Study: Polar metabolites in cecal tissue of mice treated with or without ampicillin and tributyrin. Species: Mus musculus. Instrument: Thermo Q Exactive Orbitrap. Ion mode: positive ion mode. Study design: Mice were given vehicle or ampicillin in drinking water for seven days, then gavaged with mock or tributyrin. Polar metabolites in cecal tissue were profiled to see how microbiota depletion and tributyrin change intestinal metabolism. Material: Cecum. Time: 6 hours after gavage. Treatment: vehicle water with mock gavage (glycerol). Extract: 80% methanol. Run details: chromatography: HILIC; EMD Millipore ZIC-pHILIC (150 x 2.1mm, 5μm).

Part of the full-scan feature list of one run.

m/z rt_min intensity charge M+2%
194.084 7.59 9.3e5 1 -
260.072 7.59 5.9e5 - -
100.075 7.63 7.8e5 1 -
114.091 7.63 5.7e5 - -
676.294 7.63 5.3e5 1 15
222.116 7.66 2.5e7 1 4
325.179 7.66 1.3e6 - -
244.098 7.66 6.6e5 1 -
443.224 7.66 6.4e6 1 7
686.314 7.66 1.5e6 1 15
664.332 7.66 1.1e6 1 14
465.206 7.66 7.9e5 1 8
153.139 7.78 6.5e5 1 -
146.117 7.82 9.0e5 - -
189.073 7.82 4.9e5 1 -
158.117 7.88 1.8e6 1 -
130.159 7.94 1.7e6 1 -
209.102 7.94 5.1e5 1 -
100.075 7.98 6.9e5 - -
120.102 7.98 5.2e5 1 -
61.040 8.01 2.7e7 - -
121.072 8.04 1.0e6 1 -
218.139 8.14 7.5e6 1 1
166.123 8.30 1.7e6 1 -
100.075 8.33 7.0e5 - -
137.046 8.36 9.2e7 1 -
175.002 8.36 4.0e6 - -
240.109 8.36 1.9e6 1 -
273.084 8.36 1.3e6 1 -
138.043 8.36 1.3e6 1 -
295.066 8.36 1.0e6 1 -
159.028 8.39 4.2e6 1 -
104.107 8.49 5.8e5 - -
144.102 8.55 7.2e6 1 -
132.102 8.55 6.4e5 - -
76.076 8.58 5.2e6 1 -
140.071 8.75 5.3e5 1 -
239.139 8.78 9.6e5 1 -
112.050 8.81 1.9e6 1 -
100.075 8.81 6.5e5 1 -
134.081 8.81 6.0e5 - -
104.107 8.84 8.2e5 1 -
127.073 8.94 1.4e6 - -
123.055 8.97 5.8e5 - -
130.086 9.00 1.6e6 1 -
102.128 9.10 1.2e6 1 -
166.086 9.13 1.2e7 1 -
171.113 9.13 3.1e6 - -
120.081 9.13 2.0e6 1 -
194.084 9.13 1.5e6 1 9
250.051 9.13 1.2e6 1 9
176.113 9.16 1.1e7 - -
129.104 9.16 1.6e6 - -
58.065 9.16 1.3e6 - -
175.110 9.16 1.0e6 - -
234.077 9.16 9.3e5 - -
118.122 9.16 6.3e5 - -
73.004 9.19 7.7e5 - -
204.123 9.23 1.2e8 1 -
85.028 9.23 1.0e6 - -
118.086 9.26 2.1e8 1 -
58.065 9.26 1.5e6 - -
119.083 9.26 7.2e5 - -
206.127 9.29 6.6e5 1 -
166.107 9.32 4.9e5 - -
146.117 9.35 2.4e7 1 -
73.004 9.35 9.2e5 - -
152.107 9.35 6.2e5 1 -
87.044 9.38 1.3e6 - -
132.102 9.42 2.5e7 1 -
139.119 9.42 1.2e7 - -
86.096 9.42 6.1e6 1 -
220.118 9.42 4.6e6 1 -
190.107 9.42 1.7e6 - -
138.116 9.42 5.2e5 - -
92.110 9.45 2.7e6 - -
100.075 9.45 7.4e5 - -
90.055 9.45 7.2e5 - -
114.091 9.45 6.2e5 - -
90.091 9.51 1.1e6 - -
167.093 9.51 5.4e5 - -
122.096 9.61 1.2e7 1 -
137.046 9.64 2.8e7 1 -
269.088 9.64 1.1e7 1 1
307.044 9.64 1.8e6 1 -
291.070 9.64 1.3e6 1 -
372.151 9.64 6.3e5 1 -
144.618 9.64 5.8e5 - -
182.102 9.64 5.2e5 1 -
559.151 9.65 1.8e6 1 5
537.169 9.65 9.6e5 1 5
575.125 9.65 8.0e5 1 9
133.072 9.67 1.1e6 1 -
165.076 9.67 7.2e5 - -
86.060 9.74 9.6e5 - -
100.075 9.74 5.8e5 - -
104.107 9.74 5.1e5 - -
248.149 9.77 3.9e6 1 1
86.060 9.83 1.1e6 - -
132.102 9.86 1.5e7 1 -
139.119 9.86 1.3e7 1 -
86.096 9.86 4.6e6 1 -
138.055 9.86 4.5e6 1 -
92.110 9.86 3.9e6 - -
167.093 9.89 5.1e5 - -
100.075 9.93 6.9e5 - -
116.070 10.05 6.4e5 1 -
162.076 10.09 4.8e6 1 -
446.196 10.09 5.0e5 1 4
150.112 10.12 1.8e6 1 -
113.107 10.15 1.4e6 1 -
104.107 10.18 5.8e5 1 -
112.050 10.28 3.5e6 - -
244.093 10.28 2.9e6 1 -
88.112 10.28 2.4e6 1 -
129.102 10.28 1.3e6 1 -
129.138 10.28 9.1e5 - -
487.178 10.29 1.2e6 1 4
148.097 10.31 7.0e5 - -
266.075 10.34 6.8e5 1 -
100.075 10.34 5.9e5 - -
282.048 10.34 5.4e5 1 6
167.093 10.38 5.3e5 - -
178.134 10.41 9.9e5 1 -
108.081 10.44 2.9e6 1 -
104.070 10.47 1.6e7 1 -
282.119 10.47 5.3e5 - -
150.058 10.51 1.3e7 1 11
156.072 10.51 1.2e7 - -
133.032 10.51 1.7e6 1 5
138.048 10.51 1.3e6 - -
104.053 10.51 1.3e6 - -
109.063 10.51 1.2e6 - -
190.012 10.51 9.4e5 1 6
166.107 10.51 8.2e5 1 -
214.091 10.51 7.1e5 - -
155.069 10.51 5.6e5 - -
141.066 10.51 5.4e5 - -
205.097 10.57 2.0e6 - -
188.070 10.57 6.4e5 1 -
194.117 10.60 4.9e5 - -
212.095 10.63 1.4e7 1 -
250.051 10.63 3.2e6 - -
234.077 10.63 2.3e6 - -
86.060 10.63 1.3e6 - -
178.144 10.63 8.9e5 1 -
115.123 10.67 1.4e6 1 -
130.086 10.76 8.2e6 1 -
100.075 10.80 5.9e5 - -
74.096 10.83 3.4e6 1 -
160.097 10.93 8.4e5 1 -
87.091 10.93 6.0e5 - -
121.081 10.99 9.3e5 - -
124.100 11.02 3.7e6 - -
70.065 11.02 3.0e6 - -
72.081 11.02 1.9e6 - -
119.089 11.02 7.7e5 - -
116.070 11.05 8.3e7 1 -
122.084 11.05 3.0e7 - -
100.112 11.05 6.0e6 1 -
75.075 11.05 1.5e6 - -
73.006 11.09 2.1e6 - -
77.091 11.09 9.9e5 - -
59.073 11.09 6.2e5 - -
104.107 11.12 8.3e8 1 -
105.110 11.12 4.4e7 1 -
58.065 11.12 2.3e6 - -
101.107 11.15 1.2e6 - -
265.112 11.18 5.3e5 - -
60.081 11.25 2.7e7 1 -
86.096 11.25 2.4e6 1 -
145.133 11.25 6.2e5 - -
87.092 11.28 1.0e6 - -
322.055 11.28 6.5e5 - -
186.087 11.31 1.1e6 1 6
284.099 11.31 5.5e5 1 -
164.092 11.34 1.7e6 1 6
170.092 11.38 2.2e6 1 3
134.117 11.38 2.0e6 1 -
143.081 11.41 6.2e5 - -
90.091 11.44 7.4e6 1 -
146.081 11.47 1.0e6 1 -
148.097 11.47 6.9e5 - -
130.050 11.54 6.0e5 - -
106.086 11.57 3.3e7 1 -
88.076 11.57 2.8e6 1 -
162.112 11.60 1.1e8 1 1
160.133 11.60 2.0e7 1 -
58.065 11.60 6.4e5 - -
59.060 11.67 3.0e7 1 -
73.006 11.67 6.2e5 - -
60.064 11.70 7.6e5 - -
146.117 11.73 9.1e6 1 -
151.035 11.77 1.7e6 1 14
333.169 11.77 6.7e5 - -
122.081 11.80 4.7e7 1 1
190.107 11.80 2.0e6 1 -
134.081 12.09 6.1e5 1 23
182.081 12.13 2.2e6 1 -
192.108 12.13 1.8e6 - -
86.060 12.13 1.4e6 1 -
139.050 12.16 4.9e6 1 -
164.128 12.19 2.2e7 1 -
137.071 12.22 7.3e6 1 -
76.076 12.32 1.4e6 1 -
160.076 12.42 6.0e6 1 -
177.102 12.42 4.2e6 1 -
175.108 12.52 1.1e6 1 -
170.092 12.55 8.0e5 1 8
194.102 12.55 5.7e5 1 -
127.050 12.62 6.6e5 - -
59.061 12.65 1.4e6 - -
234.077 12.82 9.9e5 1 -
296.066 12.91 5.1e6 1 6
385.128 12.91 6.1e5 1 -
194.084 12.91 5.8e5 - -
491.180 12.92 8.3e5 1 3
507.154 12.92 5.0e5 1 10
280.092 12.94 6.0e6 1 -
104.107 12.98 3.2e6 - -
362.083 12.98 1.9e6 1 -
259.107 12.98 6.0e5 - -
469.198 12.98 6.0e5 1 5
748.282 12.98 5.2e5 1 9
258.110 13.01 1.9e8 1 1
262.103 13.01 2.9e6 - -
284.106 13.01 2.5e6 1 -
261.605 13.01 8.4e5 - -
283.110 13.01 7.4e5 - -
125.000 13.01 6.6e5 - -
361.087 13.01 5.0e5 - -
537.194 13.01 1.2e7 1 4
553.168 13.01 5.4e6 1 8
526.197 13.01 1.9e6 2 -
654.748 13.01 1.0e6 2 -
523.198 13.01 6.3e5 1 4
515.213 13.04 1.3e7 1 3
794.296 13.04 3.5e6 1 7
810.270 13.04 7.1e5 1 13
646.282 13.08 6.7e5 1 6
389.179 13.10 2.8e6 1 -
132.125 13.10 5.3e5 - -
668.264 13.11 1.1e6 1 5
132.027 13.13 8.6e5 - -
73.007 13.16 3.0e6 - -
72.055 13.16 1.0e6 - -
230.096 13.16 9.0e5 - -
87.079 13.16 6.6e5 - -
132.077 13.20 1.1e9 1 -
133.074 13.20 1.2e7 1 -
263.146 13.20 7.4e6 1 -
154.059 13.26 1.3e6 - -
170.033 13.26 1.2e6 - -
57.045 13.26 5.3e5 - -
73.007 13.29 2.1e6 - -
129.066 13.39 9.9e5 - -
90.055 13.42 4.3e7 1 -
94.062 13.42 1.7e6 - -
234.077 13.45 8.6e5 - -
120.065 13.49 1.3e7 1 1
125.076 13.49 2.7e6 - -
168.077 13.49 2.4e6 1 -
102.055 13.49 2.0e6 1 -
250.051 13.49 1.5e6 - -
74.060 13.49 1.2e6 - -
146.092 13.58 1.6e6 1 -
190.107 13.62 8.1e5 - -
156.077 13.65 1.4e7 1 1
165.088 13.65 1.0e7 - -
110.071 13.65 8.9e5 1 -
110.027 13.75 3.1e6 1 4
100.075 13.78 6.2e5 - -
239.139 13.84 8.2e5 1 -
148.004 13.88 5.7e5 - -
104.070 13.94 1.9e7 1 -
86.060 13.94 3.2e6 1 -
87.044 13.94 3.0e6 1 -
118.086 14.04 7.0e6 - -
225.123 14.04 2.3e6 1 -
100.075 14.04 8.8e5 - -
73.008 14.04 6.7e5 - -
501.066 14.04 7.4e5 - -
251.036 14.07 1.5e6 - -
101.060 14.07 4.9e5 - -
626.080 14.11 6.7e5 1 23
147.076 14.13 1.5e8 1 1
126.022 14.13 5.1e7 1 5
130.050 14.13 4.7e7 1 1
84.044 14.13 6.1e6 1 -
101.071 14.13 2.6e6 1 -
167.048 14.13 1.8e6 - -
171.076 14.13 1.7e6 1 -
148.073 14.13 1.2e6 1 -
143.048 14.13 9.2e5 - -
176.092 14.13 8.1e5 1 -
73.009 14.13 6.7e5 - -
290.134 14.16 5.8e5 1 -
773.076 14.26 7.4e5 1 29
104.107 14.29 6.3e5 - -
118.061 14.36 5.1e6 1 -
148.004 14.36 5.5e5 - -
62.060 14.39 3.5e6 1 -
76.039 14.45 4.0e6 1 -
133.061 14.49 3.1e6 1 -
155.043 14.49 5.6e5 - -
212.095 14.68 1.4e7 1 5
194.084 14.68 8.5e5 - -
238.045 14.68 5.0e5 1 -
216.063 14.71 4.9e6 1 1
106.050 14.71 4.3e6 1 -
123.055 14.71 2.3e6 1 -
332.562 14.71 1.5e6 2 -
110.057 14.71 8.9e5 - -
136.062 14.71 7.9e5 1 -
60.044 14.71 5.3e5 - -
664.116 14.72 6.1e6 1 8
348.070 14.75 7.5e6 - -
559.158 14.78 2.4e6 1 4
176.103 14.81 2.4e7 1 -
159.076 14.81 7.2e6 1 -
349.074 14.84 7.8e5 - -
132.077 14.88 8.9e5 - -
198.085 14.88 5.4e5 1 -
100.075 14.91 5.8e5 - -
399.144 14.91 5.1e5 1 -
308.091 15.01 5.5e6 1 4
330.073 15.01 7.0e5 1 -
88.112 15.10 5.2e5 - -
367.139 15.17 2.4e6 1 -
206.055 15.20 1.9e6 1 -
262.051 15.20 1.1e6 - -
184.073 15.23 1.3e8 1 1
222.029 15.23 1.7e6 1 9
58.065 15.23 5.4e5 - -
151.625 15.27 2.8e6 2 -
104.107 15.27 5.2e5 - -
148.060 15.33 9.4e7 1 1
130.050 15.33 1.3e7 1 -
102.055 15.33 4.8e6 1 -
84.044 15.33 4.8e6 1 -
154.074 15.33 1.8e6 - -
190.071 15.33 5.6e5 - -
100.075 15.36 5.5e5 - -
260.197 15.43 5.5e5 1 -
234.077 15.46 1.0e6 1 -
162.076 15.52 1.8e6 1 -
134.045 15.62 1.0e7 1 1
88.039 15.62 1.8e6 1 -
116.034 15.62 6.2e5 1 -
139.055 15.62 6.0e5 - -
489.115 15.63 9.9e5 1 3
173.021 15.85 1.2e6 1 -
205.082 15.85 7.2e5 - -
233.149 15.98 1.0e6 1 -
100.075 15.98 5.6e5 - -
203.150 16.11 1.1e6 1 -
212.043 16.14 4.9e6 1 1
134.081 16.14 6.3e5 - -
132.077 16.17 1.8e6 1 -
175.144 16.27 5.4e5 1 -
142.026 16.33 3.1e6 1 -
242.642 16.40 6.3e5 2 -
250.051 16.43 2.5e6 1 8
164.008 16.43 6.7e5 - -
59.060 16.46 7.3e5 - -
189.160 16.86 1.1e6 1 -
100.075 16.86 6.3e5 - -
508.003 17.16 7.6e5 1 3
100.076 17.25 7.8e5 - -
114.091 17.25 6.7e5 - -
100.076 17.48 6.1e5 - -
246.181 17.57 1.7e6 1 -
100.075 17.93 6.4e5 - -
60.056 18.06 4.4e7 1 -
61.053 18.06 5.1e5 - -
84.911 18.10 9.1e5 - -
161.128 18.16 1.5e6 - -
635.141 18.20 1.8e6 1 10
613.159 18.23 1.1e7 1 10
651.114 18.23 4.1e6 1 17
307.083 18.25 2.8e6 2 -
271.143 18.25 8.9e5 1 5
61.053 18.25 5.3e5 - -
689.070 18.29 6.1e5 1 24
250.051 18.35 3.6e6 1 7
100.075 18.45 5.7e5 - -
176.875 18.65 1.8e6 1 -
94.929 18.71 4.0e6 - -
96.928 18.71 6.4e5 - -
160.901 18.88 9.7e5 - -
78.956 18.91 1.1e6 - -
144.927 18.98 1.3e6 1 6
128.953 19.14 4.8e6 1 1
90.977 19.14 1.7e6 1 -
168.946 19.14 5.4e5 - -
62.982 19.17 1.8e6 - -
64.016 19.24 2.2e6 - -
147.113 19.27 1.2e6 1 -
234.077 19.27 6.0e5 1 4
175.119 19.60 9.5e6 1 -
